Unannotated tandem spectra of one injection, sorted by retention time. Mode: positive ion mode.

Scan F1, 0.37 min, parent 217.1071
Low abundance, <10%:
83.0623, 83.9792, 86.0642, 126.9850, 173.8235, 175.0750, 191.8981, 195.9099, 201.1510, 202.8281
Less abundant, 10-40%:
88.9914, 129.9959, 156.9956, 181.7827, 210.1895
Abundant, >40%:
155.0301, 173.0575, 198.7691, 199.9359

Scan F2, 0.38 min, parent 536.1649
Low abundance, <10%:
137.1510, 139.9006, 147.0664, 167.0555, 205.0987, 221.0844, 253.9643, 321.1052, 326.9679, 470.8040
Less abundant, 10-40%:
223.0627, 341.0139, 344.9775, 359.0291
Abundant, >40%:
149.0450, 281.0509, 299.0614, 415.0362

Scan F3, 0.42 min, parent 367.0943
Low abundance, <10%:
75.9630, 93.9306, 100.9677, 115.0116, 119.0454, 138.9227, 157.8466, 161.0212, 167.8692, 237.2120, 239.2078, 255.0810, 264.9191, 269.2769, 287.3161, 290.9609, 295.1408, 310.9037, 331.8820, 339.0610, 341.4065, 352.8677
Less abundant, 10-40%:
195.0945, 285.1530, 349.2220, 350.1718
Abundant, >40%:
309.0387, 340.1412

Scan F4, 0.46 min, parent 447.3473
Low abundance, <10%:
123.1215, 194.1672, 271.1177, 343.0486, 371.0949, 374.3540, 381.2140, 399.2695, 405.1385, 410.9330, 413.7721, 427.3585, 432.3409, 436.2894
Less abundant, 10-40%:
85.0922, 99.0880, 141.0453, 202.0549, 307.2575, 341.6851, 387.0477, 412.1134, 419.3565, 429.1327, 430.0306
Abundant, >40%:
289.0987, 431.2168

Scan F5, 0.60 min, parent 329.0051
Low abundance, <10%:
78.9818, 99.0412, 111.1246, 119.0566, 139.1783, 155.8034, 183.2254, 184.8963, 189.1164, 203.0392, 240.2072, 241.1998, 253.9623, 255.2741, 261.3085, 269.0536, 285.3236, 300.7353
Less abundant, 10-40%:
177.0149, 209.2094, 311.2914
Abundant, >40%:
250.9983, 252.9730

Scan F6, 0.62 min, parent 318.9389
Low abundance, <10%:
98.9245, 133.0408, 150.0994, 162.9536, 239.2042, 246.9508, 260.2564, 263.0905, 274.8643
Less abundant, 10-40%:
255.1236, 259.0992, 276.0738
Abundant, >40%:
300.9290

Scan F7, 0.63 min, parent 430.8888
Low abundance, <10%:
209.0195, 309.1281
Less abundant, 10-40%:
94.9572, 155.9740, 179.0755, 237.2623, 271.2139, 284.9532, 313.1260, 328.8718, 333.2370, 343.1407, 359.4065, 360.1497, 361.1722, 366.6682, 367.3703, 376.7301, 387.1249, 388.1837, 404.0457, 415.1614, 425.5192
Abundant, >40%:
319.1119, 320.8828, 342.1128, 371.1870, 413.1922

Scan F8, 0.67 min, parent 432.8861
Low abundance, <10%:
123.0472, 301.1869, 375.3698
Less abundant, 10-40%:
117.0267, 177.9848, 211.0273, 243.1043, 266.7038, 275.2827, 286.2318, 289.1721, 293.2115, 295.1389, 298.1241, 314.3263, 319.3101, 337.2408, 342.9715, 343.9164, 387.3151, 396.3958, 397.4229
Abundant, >40%:
320.8707, 323.0458, 369.2874, 373.0731, 415.3751, 416.3014

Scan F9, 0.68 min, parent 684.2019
Low abundance, <10%:
208.8390, 239.8073, 341.0272, 355.1536, 489.1389, 624.0472, 625.2936, 640.9103, 651.1765
Less abundant, 10-40%:
324.8984, 359.0250, 640.2673, 666.6421
Abundant, >40%:
429.2143

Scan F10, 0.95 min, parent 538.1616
Low abundance, <10%:
171.1542, 248.1992, 282.0475, 283.2728, 299.2511, 397.3289, 431.4325, 446.1574, 478.3495, 479.3738, 506.2302, 519.9318, 522.8288
Less abundant, 10-40%:
281.2284, 505.2928, 532.1797
Abundant, >40%:
521.2318

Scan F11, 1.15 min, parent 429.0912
Low abundance, <10%:
128.9358, 129.9168, 130.9607, 137.1061, 209.1129, 268.8564, 270.1731, 279.1834, 288.1228, 289.2129, 340.1514, 344.2351, 356.2056, 362.8102, 366.1210, 367.0649, 371.0979, 371.7142, 386.9768, 392.8605, 399.1745
Less abundant, 10-40%:
318.9833, 359.0556, 368.9625, 384.8369, 411.2472
Abundant, >40%:
341.0186

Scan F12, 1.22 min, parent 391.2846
Low abundance, <10%:
271.1326, 277.8862, 331.0844, 373.2446
Less abundant, 10-40%:
71.0971, 113.0707, 166.9548, 261.2053
Abundant, >40%:
148.9271, 279.1151

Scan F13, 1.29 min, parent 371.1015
Low abundance, <10%:
110.9799, 218.9581, 241.1457, 310.7988, 353.0032
Less abundant, 10-40%:
128.9268, 146.9829, 259.2477, 268.3268
Abundant, >40%:
355.1238

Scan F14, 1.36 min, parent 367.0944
Low abundance, <10%:
117.0590, 135.1595, 163.0850, 164.9978, 196.1925, 241.1353, 285.0754, 319.3630, 325.8483
Less abundant, 10-40%:
340.1562, 349.2830
Abundant, >40%:
309.0211

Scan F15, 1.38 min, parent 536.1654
Low abundance, <10%:
100.1249, 106.1306, 117.0345, 123.9331, 181.7949, 240.9978, 247.9261, 270.8472, 326.9642, 363.6895, 423.4055, 457.7712, 522.9266, 525.3116
Less abundant, 10-40%:
221.0849, 341.0155, 344.9767, 359.0302
Abundant, >40%:
149.0447, 281.0509, 299.0618, 415.0365

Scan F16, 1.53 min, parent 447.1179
Low abundance, <10%:
99.0801, 149.0473, 183.2136, 215.0897, 223.0357, 240.1469, 243.0628, 341.1198, 349.1435, 357.4102, 358.1524, 360.1235, 366.3968, 384.2042, 387.3187, 410.6655, 421.0481, 428.8394, 438.7479
Less abundant, 10-40%:
141.0598, 307.2316, 365.1215, 429.4444, 430.2708
Abundant, >40%:
289.1748, 431.1364

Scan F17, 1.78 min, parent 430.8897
Low abundance, <10%:
169.0936, 211.0406, 285.2976, 288.2814, 311.3179, 314.1571, 327.3096, 339.3937, 356.9055, 369.9524, 404.3500
Less abundant, 10-40%:
262.9507, 318.9991, 342.1436, 343.0924, 360.0614, 361.1400, 371.0782, 386.3245, 413.0467, 414.1357
Abundant, >40%:
320.9809, 341.0153

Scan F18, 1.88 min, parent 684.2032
Low abundance, <10%:
325.0409, 353.1655, 371.0957, 586.7874, 626.6447, 665.7698, 667.5407
Less abundant, 10-40%:
355.1641, 585.1804, 654.0983, 666.8069
Abundant, >40%:
341.1129, 429.1536

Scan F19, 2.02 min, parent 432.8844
Low abundance, <10%:
99.0577, 120.9626, 141.1789, 275.1198, 295.2200, 299.1024, 301.2690, 313.3684, 319.0881, 329.1614, 342.0459, 346.9222, 387.3516, 414.3918, 416.1078
Less abundant, 10-40%:
126.8416, 197.1269, 210.9392, 232.1967, 244.0931, 289.1371, 307.3500, 337.7598, 398.3067
Abundant, >40%:
321.0387, 322.7996, 415.3675

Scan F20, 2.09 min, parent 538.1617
Low abundance, <10%:
123.1249, 281.0639, 295.7234, 298.6719, 301.0775, 381.3107, 454.1728, 457.3878, 477.9094, 489.8307, 503.3509, 504.3055, 520.6282, 527.1026
Less abundant, 10-40%:
283.0131, 519.8268
Abundant, >40%:
505.2627, 521.2690

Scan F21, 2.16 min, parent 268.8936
Low abundance, <10%:
100.0473, 109.0759, 171.0924, 180.1953, 195.1884, 205.7573, 208.9919, 211.2173, 213.1785, 225.1608
Less abundant, 10-40%:
111.1375, 185.2052, 223.0646
Abundant, >40%:
251.2059

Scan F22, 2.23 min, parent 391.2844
Low abundance, <10%:
209.2392, 239.0149, 345.4254, 373.1605
Less abundant, 10-40%:
70.9881, 113.0988, 166.9966, 261.2153
Abundant, >40%:
148.9704, 279.1596

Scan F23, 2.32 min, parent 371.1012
Low abundance, <10%:
129.0601, 193.9347, 241.1815, 311.1260, 312.1034, 315.2962, 353.2381
Less abundant, 10-40%:
147.0670, 259.2140, 268.2605
Abundant, >40%:
355.1061

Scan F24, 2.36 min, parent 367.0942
Low abundance, <10%:
170.0396, 183.1956, 214.9749, 238.9439, 247.2456, 266.0791, 277.2497, 293.2180, 303.9442, 306.8967, 324.1731, 331.1361, 341.1623
Less abundant, 10-40%:
240.1922, 321.2709, 340.2063, 349.2140
Abundant, >40%:
309.0351

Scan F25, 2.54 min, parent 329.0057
Low abundance, <10%:
99.0028, 100.0569, 176.9980, 191.0864, 238.9249, 243.0732, 265.2477, 269.2122, 269.9603, 286.1046, 311.1300
Less abundant, 10-40%:
174.9962, 209.1474
Abundant, >40%:
250.9966, 253.0382

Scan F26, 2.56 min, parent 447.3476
Low abundance, <10%:
99.0454, 140.1208, 149.0051, 167.0870, 236.1301, 285.0619, 288.0991, 307.2840, 329.2635, 330.9001, 345.0189, 361.1430, 370.3012, 385.2066, 389.3809, 412.4472
Less abundant, 10-40%:
141.1280, 429.3398, 430.3454
Abundant, >40%:
289.2469, 431.2000

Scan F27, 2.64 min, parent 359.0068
Low abundance, <10%:
251.0812, 283.0329, 314.2542, 315.2180
Less abundant, 10-40%:
165.0688, 202.2437, 221.0301, 239.1554, 282.3405, 294.9515, 296.0024, 299.0894, 323.1163, 327.1428
Abundant, >40%:
341.2451, 342.1162

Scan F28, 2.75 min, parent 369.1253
Low abundance, <10%:
113.9760, 114.9985, 115.9760, 210.0991, 232.0815, 233.0342, 234.0320
Less abundant, 10-40%:
208.0836, 209.0677, 336.1382, 337.1494
Abundant, >40%:
160.0148, 160.9945, 161.9956

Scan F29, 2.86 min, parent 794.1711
Low abundance, <10%:
270.1932, 288.1985, 351.3645, 355.1747, 401.2914, 471.3245, 503.2151, 544.2386, 608.8448, 621.5305, 642.4527, 645.6897, 646.2919, 677.4656, 716.2222, 718.3680, 719.1033, 731.7155, 748.9401, 776.5502
Less abundant, 10-40%:
350.1743, 428.1535, 588.0872
Abundant, >40%:
429.1506, 720.2986

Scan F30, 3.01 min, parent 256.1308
Less abundant, 10-40%:
156.1382, 256.1309
Abundant, >40%:
174.1488

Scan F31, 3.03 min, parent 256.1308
Low abundance, <10%:
158.1355, 192.1476, 210.1327, 220.2200, 229.2574, 239.0438
Less abundant, 10-40%:
224.0689, 238.0987
Abundant, >40%:
174.0975

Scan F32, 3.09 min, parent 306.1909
Low abundance, <10%:
99.0617, 147.1074, 182.9651, 185.0948, 193.1501, 207.2329, 227.0647, 234.9474, 236.2665, 251.1301, 271.1626, 274.1723
Less abundant, 10-40%:
97.0355, 101.1276, 113.0791, 115.0476, 125.0779, 143.0708, 165.1555, 187.1244, 215.0028, 242.0610
Abundant, >40%:
225.1832, 232.1234, 243.1667, 261.1244, 288.2256, 289.0973

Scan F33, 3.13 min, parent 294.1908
Low abundance, <10%:
71.0648, 97.0917, 102.0227, 113.0194, 125.0470, 139.1817, 141.0819, 167.1212, 182.0757, 195.2164, 213.2084, 221.2101, 235.0203, 241.1428, 248.3094, 249.1853, 258.1954, 259.2328
Less abundant, 10-40%:
121.0949, 123.1386, 131.1044, 220.1756, 277.2885
Abundant, >40%:
101.0829, 181.2263, 231.1617, 276.1820

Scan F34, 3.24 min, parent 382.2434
Low abundance, <10%:
84.9778, 98.9938, 100.9604, 123.0339, 129.1049, 131.0223, 138.8568, 157.1978, 239.2776, 242.2640, 248.3047, 269.2243, 276.1339, 285.1491, 294.2162, 301.2561, 303.2266, 305.2142, 308.3038, 332.2435, 336.3800, 346.3090, 360.7737, 365.4060
Less abundant, 10-40%:
97.0620, 319.2965, 337.3214
Abundant, >40%:
364.3391

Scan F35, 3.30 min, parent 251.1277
Low abundance, <10%:
123.0804, 153.0704, 193.0838
Less abundant, 10-40%:
128.9534
Abundant, >40%:
149.0597, 205.1221, 233.1172, 251.1243

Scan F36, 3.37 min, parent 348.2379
Less abundant, 10-40%:
97.8865, 154.1927, 208.9372, 225.0243, 229.9091, 314.9331
Abundant, >40%:
128.9538

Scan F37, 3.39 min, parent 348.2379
Low abundance, <10%:
83.0950, 101.0570, 121.0820, 189.0872, 211.1728, 226.2269, 276.1509
Less abundant, 10-40%:
111.0011, 113.1330, 127.0290, 136.0943, 139.1210, 161.9849, 177.0981, 183.1210, 202.0050, 202.8596, 221.1111, 225.1212, 247.2373, 267.3177, 274.0561, 290.1293, 321.9860, 331.8268
Abundant, >40%:
285.2566, 330.2433

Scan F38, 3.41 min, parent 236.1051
Low abundance, <10%:
97.0883, 138.1273, 150.0316, 177.0548
Less abundant, 10-40%:
178.0627, 219.1020
Abundant, >40%:
236.1047

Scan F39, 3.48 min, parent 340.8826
Low abundance, <10%:
162.0499, 197.9444
Less abundant, 10-40%:
234.9178, 340.8807
Abundant, >40%:
128.9534

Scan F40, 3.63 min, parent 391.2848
Low abundance, <10%:
290.3229, 314.3283, 327.2034
Less abundant, 10-40%:
113.0676, 167.0696, 261.2010
Abundant, >40%:
148.9770, 279.1537

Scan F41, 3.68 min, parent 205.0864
Low abundance, <10%:
135.0002, 187.1538
Less abundant, 10-40%:
149.0869, 163.0612
Abundant, >40%:
188.1112

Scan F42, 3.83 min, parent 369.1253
Low abundance, <10%:
91.0539, 116.0328, 116.0705, 176.0708, 202.0327, 203.0823, 204.0335, 209.0997, 210.1030, 217.0639, 218.0679, 219.0791, 220.0426, 221.0450, 234.0578, 236.0525, 319.0905, 336.1092, 369.1283
Less abundant, 10-40%:
160.0427, 161.0464, 208.0967, 219.0591, 222.0374, 337.1025
Abundant, >40%:
162.0384

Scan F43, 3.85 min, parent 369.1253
Low abundance, <10%:
114.0042, 116.0657, 209.1196, 210.0596, 234.0455, 309.2914, 336.2139, 351.2973
Less abundant, 10-40%:
159.9987, 161.0129, 208.0831, 337.1826
Abundant, >40%:
161.9814

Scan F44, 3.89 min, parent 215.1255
Low abundance, <10%:
59.0280, 81.9168, 95.1101, 158.9568
Less abundant, 10-40%:
88.0182, 108.9347, 112.0430, 122.9949, 126.1348, 127.0918, 139.0871, 155.1222, 157.0714, 158.1934, 179.1158, 180.0374, 198.1855
Abundant, >40%:
97.0590, 99.0819, 140.1267, 185.1325, 197.0924

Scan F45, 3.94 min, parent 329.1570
Low abundance, <10%:
95.0835, 138.0665, 139.0674, 175.0151, 176.1929, 177.0735, 179.1421, 237.1214, 239.2188, 251.0827, 269.1977, 311.3110
Less abundant, 10-40%:
122.9765, 137.0094, 181.0893, 182.9888, 195.0995, 253.0632
Abundant, >40%:
197.0390, 255.1488

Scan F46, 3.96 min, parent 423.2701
Low abundance, <10%:
111.0892, 140.0980, 219.1123
Less abundant, 10-40%:
100.1194, 113.0157, 199.1264, 214.2047, 232.0469, 247.2495, 283.2716, 292.1235, 299.2176, 303.1902, 313.3385, 329.2164, 349.3506, 357.3508, 360.2888, 361.2555, 363.3891, 364.3699, 378.2845, 382.0466, 392.0667, 406.3909
Abundant, >40%:
365.3715, 405.4072, 414.8420

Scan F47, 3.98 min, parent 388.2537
Low abundance, <10%:
100.0716, 137.0219, 138.1057, 153.1505, 171.2089, 172.0862, 182.1395, 184.1800, 212.1561, 254.0233, 271.1699, 303.1609, 307.3274, 313.3229, 315.1712, 325.3797, 328.2771, 330.8825, 342.3112, 343.2858, 345.1893, 353.3042, 370.3633, 379.3027
Less abundant, 10-40%:
256.2736, 311.2334, 314.3153
Abundant, >40%:
371.2345

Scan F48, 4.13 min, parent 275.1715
Low abundance, <10%:
140.1432, 147.0268, 149.1051, 153.0587, 161.0437, 169.0747, 175.0963, 179.0890, 184.1419, 199.1523, 215.2302, 217.1428, 225.0823, 230.1651, 240.1492, 247.2302
Less abundant, 10-40%:
229.0280, 258.1433
Abundant, >40%:
59.0206, 257.0793

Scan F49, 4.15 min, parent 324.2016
Low abundance, <10%:
192.2392, 211.1234, 222.2067, 228.0944, 265.1685, 276.3420, 282.2273
Less abundant, 10-40%:
135.1511, 137.0427, 138.1718, 140.1437, 152.1058, 154.1091, 173.2158, 180.0333, 193.0979, 197.1817, 210.2009, 227.1383, 266.2595, 267.2345, 277.1637, 279.1264, 286.1353, 289.0410, 292.3128
Abundant, >40%:
306.2801, 307.3425

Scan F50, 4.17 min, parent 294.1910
Less abundant, 10-40%:
139.1382, 281.7554
Abundant, >40%:
94.0667, 123.0805, 139.9075

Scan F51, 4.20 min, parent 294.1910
Low abundance, <10%:
57.0262, 73.0808, 93.0547, 115.0989, 139.0135, 141.1453, 166.0521, 175.1194, 194.1076, 197.0922, 213.2401, 221.1005, 230.0570, 236.2525, 238.1004, 249.9268, 258.2487
Less abundant, 10-40%:
99.0631, 121.0311, 131.0445, 181.1897, 277.2645
Abundant, >40%:
101.0639, 123.0558, 220.1750, 231.0825, 249.1900, 276.1163

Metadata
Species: Homo sapiens
MS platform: LTQ Orbitrap Velos
Method: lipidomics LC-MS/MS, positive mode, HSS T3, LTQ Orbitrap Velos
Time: 12 h
Treatment: mock infection (no virus)
Material: primary lung fibroblasts
Study: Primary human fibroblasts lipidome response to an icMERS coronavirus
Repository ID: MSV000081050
